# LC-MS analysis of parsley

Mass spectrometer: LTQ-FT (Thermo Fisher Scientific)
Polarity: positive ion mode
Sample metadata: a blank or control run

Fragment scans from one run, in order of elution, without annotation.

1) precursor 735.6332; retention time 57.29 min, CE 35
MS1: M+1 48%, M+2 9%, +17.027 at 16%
mz:561.601 ab:44
mz:699.334 ab:32
mz:726.528 ab:100

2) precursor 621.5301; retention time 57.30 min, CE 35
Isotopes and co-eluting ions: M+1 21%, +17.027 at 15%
mz:313.043 ab:87
mz:371.142 ab:100
mz:389.281 ab:69
mz:492.034 ab:51
mz:521.272 ab:46
mz:566.345 ab:65
mz:579.552 ab:43
mz:585.036 ab:51
mz:600.334 ab:73
mz:604.017 ab:40

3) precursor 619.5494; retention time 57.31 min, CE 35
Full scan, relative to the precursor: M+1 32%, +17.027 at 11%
mz:291.171 ab:24
mz:369.268 ab:100
mz:449.343 ab:16
mz:525.385 ab:23
mz:561.246 ab:34
mz:591.105 ab:70
mz:601.654 ab:19
mz:602.354 ab:18
mz:609.654 ab:18

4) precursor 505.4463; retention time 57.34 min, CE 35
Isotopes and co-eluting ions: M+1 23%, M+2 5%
mz:255.130 ab:72
mz:313.019 ab:100
mz:407.406 ab:25
mz:416.051 ab:30
mz:442.303 ab:14
mz:451.324 ab:12
mz:470.342 ab:23
mz:487.213 ab:53
mz:495.727 ab:50

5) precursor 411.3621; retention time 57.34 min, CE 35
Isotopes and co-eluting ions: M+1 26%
mz:145.123 ab:7
mz:157.177 ab:7
mz:159.106 ab:8
mz:163.119 ab:10
mz:191.115 ab:9
mz:225.223 ab:14
mz:299.271 ab:7
mz:337.286 ab:9
mz:366.278 ab:9
mz:393.230 ab:100

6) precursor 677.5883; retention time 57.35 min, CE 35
mz:239.270 ab:30
mz:454.238 ab:43
mz:548.258 ab:71
mz:560.880 ab:46
mz:564.559 ab:46
mz:613.441 ab:42
mz:632.026 ab:59
mz:659.183 ab:93
mz:660.040 ab:29
mz:665.404 ab:100

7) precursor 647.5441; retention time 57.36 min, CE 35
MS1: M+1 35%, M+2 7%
mz:450.447 ab:33
mz:479.312 ab:30
mz:531.366 ab:25
mz:551.022 ab:44
mz:567.565 ab:23
mz:587.285 ab:55
mz:613.269 ab:48
mz:619.251 ab:35
mz:626.365 ab:33
mz:629.236 ab:100

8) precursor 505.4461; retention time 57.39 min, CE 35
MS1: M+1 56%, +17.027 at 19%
mz:249.199 ab:31
mz:254.120 ab:31
mz:313.193 ab:100
mz:323.015 ab:48
mz:382.357 ab:31
mz:400.430 ab:32
mz:445.112 ab:43
mz:460.225 ab:34
mz:462.133 ab:28
mz:468.906 ab:31

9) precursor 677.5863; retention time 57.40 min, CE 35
mz:312.356 ab:19
mz:349.136 ab:31
mz:484.220 ab:38
mz:532.984 ab:60
mz:542.874 ab:25
mz:576.015 ab:19
mz:630.806 ab:80
mz:636.359 ab:37
mz:659.481 ab:35
mz:662.052 ab:100

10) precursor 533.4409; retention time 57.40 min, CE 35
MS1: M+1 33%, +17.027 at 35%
mz:223.165 ab:32
mz:283.171 ab:31
mz:351.138 ab:31
mz:398.775 ab:61
mz:475.307 ab:31
mz:487.271 ab:31
mz:488.941 ab:100
mz:515.621 ab:81

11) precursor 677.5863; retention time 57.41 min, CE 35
mz:309.281 ab:75
mz:370.923 ab:23
mz:444.411 ab:35
mz:445.163 ab:20
mz:576.969 ab:38
mz:635.667 ab:33
mz:643.214 ab:56
mz:661.632 ab:100
mz:662.427 ab:50

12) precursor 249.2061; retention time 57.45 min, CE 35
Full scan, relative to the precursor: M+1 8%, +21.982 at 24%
mz:114.934 ab:28
mz:116.890 ab:14
mz:133.077 ab:6
mz:172.940 ab:100
mz:174.969 ab:5
mz:193.048 ab:3
mz:207.090 ab:3
mz:221.088 ab:4
mz:229.071 ab:3
mz:231.091 ab:17

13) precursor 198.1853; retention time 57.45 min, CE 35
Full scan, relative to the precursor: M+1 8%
mz:80.972 ab:46
mz:82.909 ab:81
mz:92.974 ab:38
mz:95.047 ab:57
mz:97.006 ab:100
mz:100.017 ab:37
mz:107.021 ab:75
mz:110.935 ab:29
mz:121.062 ab:60
mz:180.163 ab:31

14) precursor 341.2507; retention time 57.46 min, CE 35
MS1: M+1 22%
mz:134.983 ab:3
mz:187.070 ab:2
mz:191.051 ab:3
mz:247.217 ab:2
mz:278.947 ab:2
mz:295.200 ab:5
mz:296.212 ab:2
mz:298.891 ab:2
mz:299.987 ab:4
mz:323.323 ab:100

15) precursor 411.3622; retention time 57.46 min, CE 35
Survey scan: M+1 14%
mz:157.043 ab:6
mz:169.081 ab:6
mz:197.170 ab:9
mz:201.165 ab:11
mz:225.173 ab:8
mz:239.286 ab:6
mz:257.210 ab:6
mz:365.149 ab:11
mz:375.285 ab:18
mz:393.348 ab:100

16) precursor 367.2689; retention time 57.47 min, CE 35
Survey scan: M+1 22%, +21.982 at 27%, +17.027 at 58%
mz:174.852 ab:50
mz:251.010 ab:23
mz:260.967 ab:6
mz:278.965 ab:11
mz:280.151 ab:6
mz:309.158 ab:39
mz:321.027 ab:16
mz:325.958 ab:23
mz:348.416 ab:27
mz:349.368 ab:100

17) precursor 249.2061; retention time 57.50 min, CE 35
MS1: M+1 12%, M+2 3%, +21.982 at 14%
mz:100.950 ab:6
mz:114.908 ab:24
mz:116.931 ab:13
mz:133.072 ab:2
mz:172.994 ab:100
mz:175.065 ab:11
mz:202.968 ab:4
mz:208.085 ab:8
mz:213.251 ab:1
mz:221.060 ab:3

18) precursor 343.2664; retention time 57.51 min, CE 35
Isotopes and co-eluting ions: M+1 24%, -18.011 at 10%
mz:211.141 ab:2
mz:266.206 ab:2
mz:269.118 ab:2
mz:296.273 ab:2
mz:297.310 ab:4
mz:302.140 ab:9
mz:307.069 ab:3
mz:308.333 ab:1
mz:322.785 ab:2
mz:325.377 ab:100

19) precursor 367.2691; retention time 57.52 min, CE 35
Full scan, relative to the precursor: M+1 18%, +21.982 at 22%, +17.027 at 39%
mz:117.105 ab:12
mz:175.004 ab:43
mz:233.104 ab:38
mz:251.124 ab:25
mz:309.285 ab:14
mz:324.157 ab:6
mz:325.970 ab:19
mz:349.288 ab:100
mz:350.433 ab:5
mz:357.825 ab:6

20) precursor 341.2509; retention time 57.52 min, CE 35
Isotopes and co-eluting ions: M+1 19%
mz:121.013 ab:2
mz:135.129 ab:4
mz:177.149 ab:2
mz:189.132 ab:2
mz:191.099 ab:2
mz:247.230 ab:2
mz:267.062 ab:2
mz:299.772 ab:10
mz:305.261 ab:2
mz:323.335 ab:100

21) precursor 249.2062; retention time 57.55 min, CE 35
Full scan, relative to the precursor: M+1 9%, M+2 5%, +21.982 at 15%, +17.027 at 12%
mz:114.967 ab:38
mz:117.014 ab:10
mz:161.168 ab:2
mz:173.034 ab:100
mz:193.134 ab:5
mz:203.031 ab:2
mz:205.141 ab:3
mz:213.123 ab:2
mz:231.123 ab:21
mz:232.130 ab:2

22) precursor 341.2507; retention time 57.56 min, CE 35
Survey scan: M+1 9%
mz:120.917 ab:4
mz:134.967 ab:2
mz:149.010 ab:2
mz:170.868 ab:2
mz:197.131 ab:3
mz:295.033 ab:4
mz:300.146 ab:4
mz:305.273 ab:3
mz:313.341 ab:3
mz:323.262 ab:100

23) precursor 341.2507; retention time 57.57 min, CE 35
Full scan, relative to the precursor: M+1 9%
mz:242.875 ab:1
mz:247.154 ab:1
mz:297.266 ab:4
mz:301.977 ab:9
mz:307.261 ab:3
mz:325.306 ab:100
mz:327.170 ab:1

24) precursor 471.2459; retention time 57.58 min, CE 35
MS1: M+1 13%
mz:176.853 ab:6
mz:217.898 ab:37
mz:239.251 ab:18
mz:297.143 ab:6
mz:358.854 ab:9
mz:412.067 ab:7
mz:430.275 ab:100
mz:435.786 ab:6
mz:438.968 ab:6
mz:453.162 ab:19

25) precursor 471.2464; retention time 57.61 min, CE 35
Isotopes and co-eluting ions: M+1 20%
mz:217.970 ab:59
mz:410.715 ab:9
mz:415.232 ab:8
mz:424.994 ab:13
mz:430.125 ab:100
mz:448.084 ab:9
mz:449.975 ab:11
mz:453.271 ab:40
mz:453.984 ab:9
mz:463.302 ab:7

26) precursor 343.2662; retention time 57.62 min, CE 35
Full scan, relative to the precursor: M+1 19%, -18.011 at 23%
mz:247.269 ab:1
mz:249.300 ab:1
mz:269.160 ab:2
mz:281.843 ab:1
mz:298.316 ab:1
mz:301.213 ab:4
mz:302.135 ab:6
mz:314.386 ab:28
mz:315.373 ab:9
mz:325.395 ab:100

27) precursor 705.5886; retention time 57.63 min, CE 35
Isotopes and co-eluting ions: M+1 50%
mz:547.300 ab:92
mz:569.484 ab:56
mz:658.888 ab:72
mz:666.314 ab:56
mz:687.026 ab:76
mz:688.128 ab:100
mz:695.219 ab:48

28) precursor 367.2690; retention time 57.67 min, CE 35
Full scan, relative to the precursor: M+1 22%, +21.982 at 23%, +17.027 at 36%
mz:116.921 ab:31
mz:174.892 ab:85
mz:213.007 ab:14
mz:225.072 ab:15
mz:233.220 ab:18
mz:309.116 ab:34
mz:323.140 ab:18
mz:325.879 ab:27
mz:348.374 ab:23
mz:349.233 ab:100

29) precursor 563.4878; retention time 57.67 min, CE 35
mz:233.263 ab:27
mz:254.791 ab:51
mz:313.247 ab:100
mz:324.068 ab:35
mz:515.329 ab:17
mz:518.083 ab:21
mz:534.060 ab:19
mz:538.724 ab:51
mz:545.198 ab:78
mz:545.862 ab:17

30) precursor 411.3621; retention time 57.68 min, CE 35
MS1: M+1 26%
mz:157.103 ab:9
mz:159.113 ab:5
mz:253.170 ab:14
mz:273.302 ab:5
mz:295.069 ab:9
mz:337.240 ab:6
mz:352.371 ab:9
mz:369.169 ab:13
mz:393.378 ab:100
mz:401.785 ab:15

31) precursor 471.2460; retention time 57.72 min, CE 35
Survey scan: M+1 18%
mz:217.943 ab:24
mz:231.286 ab:6
mz:330.939 ab:6
mz:346.267 ab:8
mz:356.358 ab:12
mz:407.031 ab:6
mz:430.271 ab:100
mz:443.224 ab:5
mz:447.340 ab:5
mz:453.336 ab:21

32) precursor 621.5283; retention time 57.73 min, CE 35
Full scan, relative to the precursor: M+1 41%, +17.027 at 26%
mz:313.368 ab:23
mz:434.875 ab:18
mz:498.322 ab:23
mz:544.976 ab:18
mz:554.549 ab:23
mz:565.339 ab:16
mz:579.598 ab:15
mz:602.911 ab:100
mz:609.951 ab:18
mz:612.493 ab:22

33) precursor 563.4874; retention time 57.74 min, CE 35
mz:177.050 ab:14
mz:254.844 ab:66
mz:313.164 ab:100
mz:323.286 ab:17
mz:429.221 ab:16
mz:530.637 ab:16
mz:534.051 ab:13
mz:545.105 ab:45
mz:550.243 ab:14
mz:553.575 ab:23

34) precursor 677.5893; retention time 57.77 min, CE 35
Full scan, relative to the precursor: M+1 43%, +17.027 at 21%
mz:254.722 ab:28
mz:264.305 ab:21
mz:310.819 ab:32
mz:327.170 ab:90
mz:369.300 ab:28
mz:604.849 ab:26
mz:643.396 ab:100
mz:649.524 ab:30
mz:650.771 ab:21
mz:668.743 ab:49

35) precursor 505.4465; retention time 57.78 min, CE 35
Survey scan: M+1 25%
mz:255.232 ab:90
mz:282.145 ab:38
mz:311.320 ab:27
mz:313.145 ab:86
mz:331.363 ab:29
mz:459.196 ab:66
mz:460.443 ab:42
mz:482.427 ab:39
mz:486.749 ab:100
mz:488.260 ab:38

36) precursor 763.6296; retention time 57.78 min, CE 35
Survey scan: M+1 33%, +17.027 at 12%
mz:633.733 ab:68
mz:723.615 ab:100
mz:725.168 ab:53
mz:733.759 ab:85
mz:744.906 ab:94

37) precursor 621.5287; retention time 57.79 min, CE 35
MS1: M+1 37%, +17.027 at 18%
mz:209.788 ab:9
mz:233.091 ab:20
mz:255.050 ab:17
mz:269.223 ab:14
mz:317.312 ab:16
mz:467.507 ab:17
mz:541.295 ab:41
mz:576.768 ab:11
mz:585.228 ab:18
mz:603.457 ab:100

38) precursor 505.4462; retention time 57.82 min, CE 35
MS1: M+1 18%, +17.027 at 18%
mz:203.083 ab:22
mz:210.045 ab:25
mz:254.936 ab:61
mz:312.939 ab:100
mz:447.414 ab:23
mz:459.091 ab:32
mz:463.857 ab:26
mz:468.139 ab:40
mz:485.007 ab:30
mz:486.864 ab:30

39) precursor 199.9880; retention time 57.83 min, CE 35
mz:83.981 ab:2
mz:100.009 ab:2
mz:107.918 ab:2
mz:125.134 ab:2
mz:154.138 ab:3
mz:158.889 ab:100
mz:172.140 ab:3
mz:181.176 ab:2
mz:182.179 ab:2
mz:183.004 ab:2

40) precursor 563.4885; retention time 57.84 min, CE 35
mz:313.265 ab:100
mz:405.388 ab:27
mz:510.686 ab:26
mz:521.897 ab:68
mz:535.210 ab:22
mz:540.050 ab:23
mz:544.846 ab:98
mz:545.501 ab:77
mz:546.661 ab:25
mz:551.533 ab:27

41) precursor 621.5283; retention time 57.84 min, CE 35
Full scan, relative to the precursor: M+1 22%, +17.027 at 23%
mz:415.457 ab:22
mz:424.491 ab:20
mz:477.505 ab:32
mz:539.253 ab:42
mz:575.249 ab:30
mz:576.428 ab:25
mz:577.310 ab:44
mz:585.531 ab:100
mz:586.744 ab:40
mz:608.117 ab:32

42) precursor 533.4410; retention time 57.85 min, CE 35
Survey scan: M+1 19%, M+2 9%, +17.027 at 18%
mz:283.261 ab:61
mz:371.036 ab:36
mz:433.071 ab:43
mz:487.264 ab:100
mz:489.193 ab:81
mz:503.121 ab:54
mz:505.509 ab:96
mz:515.776 ab:39
mz:516.698 ab:99
mz:524.519 ab:61

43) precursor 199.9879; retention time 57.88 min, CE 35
mz:68.967 ab:2
mz:81.936 ab:2
mz:83.002 ab:3
mz:84.023 ab:3
mz:96.972 ab:3
mz:122.054 ab:3
mz:158.923 ab:100
mz:172.079 ab:3
mz:181.218 ab:2
mz:182.118 ab:6

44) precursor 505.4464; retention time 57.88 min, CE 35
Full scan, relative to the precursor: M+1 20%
mz:197.080 ab:28
mz:255.170 ab:39
mz:312.669 ab:47
mz:313.383 ab:100
mz:361.353 ab:21
mz:370.153 ab:22
mz:418.815 ab:21
mz:487.214 ab:64
mz:488.585 ab:37
mz:496.125 ab:37

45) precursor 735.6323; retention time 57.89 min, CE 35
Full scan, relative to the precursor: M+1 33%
mz:559.128 ab:39
mz:637.472 ab:74
mz:717.364 ab:70
mz:718.237 ab:100

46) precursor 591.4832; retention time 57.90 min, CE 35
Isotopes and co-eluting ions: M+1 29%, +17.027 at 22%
mz:309.362 ab:100
mz:353.026 ab:9
mz:391.198 ab:8
mz:415.158 ab:9
mz:476.987 ab:11
mz:526.989 ab:12
mz:555.348 ab:9
mz:570.010 ab:9
mz:574.478 ab:17
mz:581.245 ab:12

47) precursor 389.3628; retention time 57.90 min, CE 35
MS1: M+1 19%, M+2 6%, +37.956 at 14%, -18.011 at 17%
mz:196.909 ab:32
mz:254.771 ab:28
mz:283.087 ab:21
mz:313.239 ab:100
mz:331.319 ab:26
mz:343.219 ab:39
mz:348.133 ab:33
mz:351.380 ab:15
mz:371.110 ab:54
mz:372.219 ab:39

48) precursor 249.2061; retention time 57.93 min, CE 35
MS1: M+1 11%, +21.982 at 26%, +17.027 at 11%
mz:100.857 ab:11
mz:114.944 ab:28
mz:116.883 ab:12
mz:133.116 ab:4
mz:172.987 ab:100
mz:174.927 ab:5
mz:191.003 ab:3
mz:193.027 ab:3
mz:208.050 ab:3
mz:231.029 ab:12

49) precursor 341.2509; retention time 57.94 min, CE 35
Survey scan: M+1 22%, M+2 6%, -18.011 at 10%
mz:121.057 ab:2
mz:135.043 ab:2
mz:256.233 ab:2
mz:267.184 ab:2
mz:283.336 ab:2
mz:285.132 ab:1
mz:299.969 ab:1
mz:305.350 ab:4
mz:320.921 ab:3
mz:323.276 ab:100

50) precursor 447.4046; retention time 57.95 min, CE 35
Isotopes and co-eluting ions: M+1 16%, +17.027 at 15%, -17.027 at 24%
mz:254.830 ab:19
mz:313.120 ab:53
mz:357.295 ab:12
mz:401.193 ab:19
mz:411.311 ab:22
mz:419.485 ab:27
mz:426.178 ab:11
mz:429.291 ab:100
mz:430.819 ab:11
mz:438.847 ab:21

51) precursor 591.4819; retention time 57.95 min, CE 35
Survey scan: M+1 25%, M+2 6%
mz:310.005 ab:21
mz:371.237 ab:25
mz:496.664 ab:23
mz:517.251 ab:34
mz:545.517 ab:53
mz:551.716 ab:43
mz:555.180 ab:40
mz:563.054 ab:20
mz:572.739 ab:25
mz:573.466 ab:100

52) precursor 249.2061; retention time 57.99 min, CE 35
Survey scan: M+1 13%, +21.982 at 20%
mz:114.951 ab:26
mz:116.982 ab:10
mz:165.029 ab:2
mz:173.058 ab:100
mz:174.881 ab:10
mz:190.964 ab:2
mz:203.195 ab:5
mz:207.222 ab:2
mz:228.852 ab:4
mz:231.006 ab:17

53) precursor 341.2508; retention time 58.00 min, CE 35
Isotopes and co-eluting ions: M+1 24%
mz:121.104 ab:3
mz:135.161 ab:3
mz:157.189 ab:2
mz:172.890 ab:3
mz:188.986 ab:3
mz:247.286 ab:6
mz:283.217 ab:4
mz:300.142 ab:4
mz:313.282 ab:4
mz:323.227 ab:100

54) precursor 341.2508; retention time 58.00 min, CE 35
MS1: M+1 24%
mz:227.135 ab:2
mz:285.088 ab:1
mz:297.272 ab:3
mz:299.353 ab:1
mz:301.351 ab:1
mz:302.101 ab:6
mz:307.303 ab:2
mz:325.274 ab:100
mz:326.152 ab:2
mz:328.408 ab:1

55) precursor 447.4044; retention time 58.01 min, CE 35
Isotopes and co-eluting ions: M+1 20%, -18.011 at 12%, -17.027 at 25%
mz:197.021 ab:11
mz:255.099 ab:28
mz:345.324 ab:23
mz:401.382 ab:28
mz:404.427 ab:11
mz:419.008 ab:7
mz:429.380 ab:100
mz:430.482 ab:16
mz:431.216 ab:26

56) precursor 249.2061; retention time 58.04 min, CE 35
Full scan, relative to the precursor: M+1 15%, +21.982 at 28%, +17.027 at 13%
mz:100.904 ab:7
mz:114.950 ab:26
mz:116.956 ab:9
mz:132.958 ab:2
mz:172.987 ab:100
mz:174.961 ab:9
mz:189.155 ab:4
mz:193.125 ab:6
mz:203.045 ab:2
mz:231.100 ab:14

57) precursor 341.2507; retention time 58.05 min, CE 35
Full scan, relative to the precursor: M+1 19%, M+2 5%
mz:161.205 ab:3
mz:200.243 ab:4
mz:247.132 ab:6
mz:281.238 ab:3
mz:283.126 ab:8
mz:296.738 ab:3
mz:298.287 ab:3
mz:305.241 ab:4
mz:313.279 ab:5
mz:323.287 ab:100

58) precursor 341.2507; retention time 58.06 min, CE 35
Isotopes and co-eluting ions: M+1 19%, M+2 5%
mz:282.160 ab:1
mz:297.093 ab:2
mz:300.240 ab:1
mz:301.973 ab:6
mz:306.349 ab:2
mz:307.099 ab:5
mz:321.993 ab:2
mz:325.288 ab:100
mz:326.152 ab:1
mz:334.348 ab:2

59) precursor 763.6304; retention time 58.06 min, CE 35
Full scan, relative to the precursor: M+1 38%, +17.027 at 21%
mz:527.392 ab:71
mz:644.817 ab:60
mz:701.202 ab:48
mz:709.156 ab:66
mz:744.909 ab:100

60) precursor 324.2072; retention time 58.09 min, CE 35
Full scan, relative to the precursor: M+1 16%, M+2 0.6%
mz:212.141 ab:3
mz:268.228 ab:100
